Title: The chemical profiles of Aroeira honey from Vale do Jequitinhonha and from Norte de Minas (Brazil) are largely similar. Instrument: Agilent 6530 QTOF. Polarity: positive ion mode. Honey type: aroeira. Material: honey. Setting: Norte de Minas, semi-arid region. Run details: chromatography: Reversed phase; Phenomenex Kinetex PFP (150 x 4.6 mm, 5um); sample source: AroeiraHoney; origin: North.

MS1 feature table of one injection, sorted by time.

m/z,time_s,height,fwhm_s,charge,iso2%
317.112,588,1.2e3,10,-,-
289.124,588,1.0e3,6,-,-
415.254,589,3.1e3,4,-,-
195.093,589,2.4e3,4,-,-
367.077,589,1.6e3,7,-,-
144.082,589,1.4e3,5,-,-
160.076,589,1.2e3,8,-,-
271.205,589,1.0e3,4,-,-
120.953,589,1.1e3,25,-,-
309.159,590,2.5e3,5,1,-
347.121,590,1.9e3,14,-,-
335.106,590,1.5e3,10,-,-
265.023,590,1.5e3,43,-,-
136.112,590,1.3e3,23,-,-
137.060,590,1.3e3,24,-,-
111.089,590,1.2e3,15,-,-
213.105,590,1.1e3,4,-,-
349.185,590,1.1e3,8,-,-
324.134,591,4.1e3,4,-,-
284.113,591,2.1e3,15,-,-
109.076,591,1.5e3,6,-,-
116.107,591,1.3e3,6,-,-
153.092,591,1.0e3,14,-,-
229.099,591,1.9e3,5,-,-
273.123,592,3.6e3,5,-,-
217.101,592,1.0e3,5,-,-
347.085,592,2.1e3,34,-,-
128.070,592,1.8e3,5,-,-
244.943,592,1.5e3,7,-,-
216.980,592,1.1e3,15,-,-
250.088,592,1.1e3,3,-,-
131.067,592,1.1e3,4,-,-
297.240,593,2.8e3,19,-,-
315.157,593,3.0e3,4,-,-
161.063,593,2.0e3,7,-,-
349.097,593,2.0e3,5,-,-
227.116,593,1.5e3,5,-,-
261.046,593,1.3e3,3,-,-
105.034,593,1.3e3,12,-,-
363.113,593,1.3e3,12,-,-
175.086,593,1.2e3,3,-,-
365.104,593,1.0e3,6,-,-
451.215,594,2.2e3,5,1,-
325.272,594,1.4e3,25,-,-
439.186,594,1.3e3,5,-,-
128.108,594,1.3e3,5,-,-
265.027,594,1.1e3,7,-,-
429.240,594,1.1e3,26,-,-
204.140,594,1.0e3,5,-,-
513.159,594,2.1e3,5,1,-
361.113,594,1.6e3,3,-,-
167.034,594,1.6e3,65,-,-
245.078,594,1.3e3,4,-,-
255.270,594,1.3e3,3,-,-
204.135,594,1.2e3,8,-,-
137.964,594,1.2e3,6,-,-
120.907,594,1.0e3,15,-,-
172.039,595,1.1e3,5,-,-
250.143,595,1.0e3,4,-,-
188.070,595,1.0e3,11,-,-
415.269,595,9.8e2,6,-,-
333.147,595,2.1e3,7,-,-
313.176,595,1.4e3,18,-,-
341.265,595,1.3e3,19,-,-
119.086,595,1.3e3,13,-,-
162.112,595,1.2e3,19,-,-
158.156,595,1.2e3,4,-,-
311.110,595,1.0e3,4,-,-
131.086,596,4.1e3,4,-,-
307.114,596,3.0e3,5,-,-
191.108,596,2.0e3,6,-,-
533.220,596,1.2e3,3,-,-
191.106,596,2.7e3,5,-,-
111.045,596,1.7e3,5,-,-
123.081,596,1.6e3,4,-,-
145.102,596,1.4e3,4,-,-
135.081,596,1.2e3,21,-,-
271.087,596,1.0e3,4,-,-
194.119,596,1.0e3,6,-,-
111.011,596,9.6e2,4,-,-
149.096,597,4.3e3,7,-,-
304.176,597,3.4e3,5,1,-
943.992,597,2.0e3,14,-,-
167.108,597,1.7e3,4,-,-
121.100,597,1.5e3,6,-,-
183.102,597,1.2e3,6,-,-
109.071,597,1.1e3,4,-,-
273.184,597,1.0e3,9,-,-
140.957,597,1.0e3,4,-,-
165.091,597,9.8e2,8,-,-
128.951,597,2.5e3,49,-,-
142.123,597,2.2e3,6,-,-
465.193,597,1.4e3,3,-,-
265.074,597,1.3e3,4,-,-
170.118,597,1.1e3,6,-,-
518.163,597,1.0e3,4,-,-
394.301,597,9.9e2,8,-,-
353.304,598,1.6e3,24,-,-
210.116,598,1.1e3,2,-,-
135.116,598,1.0e3,6,-,-
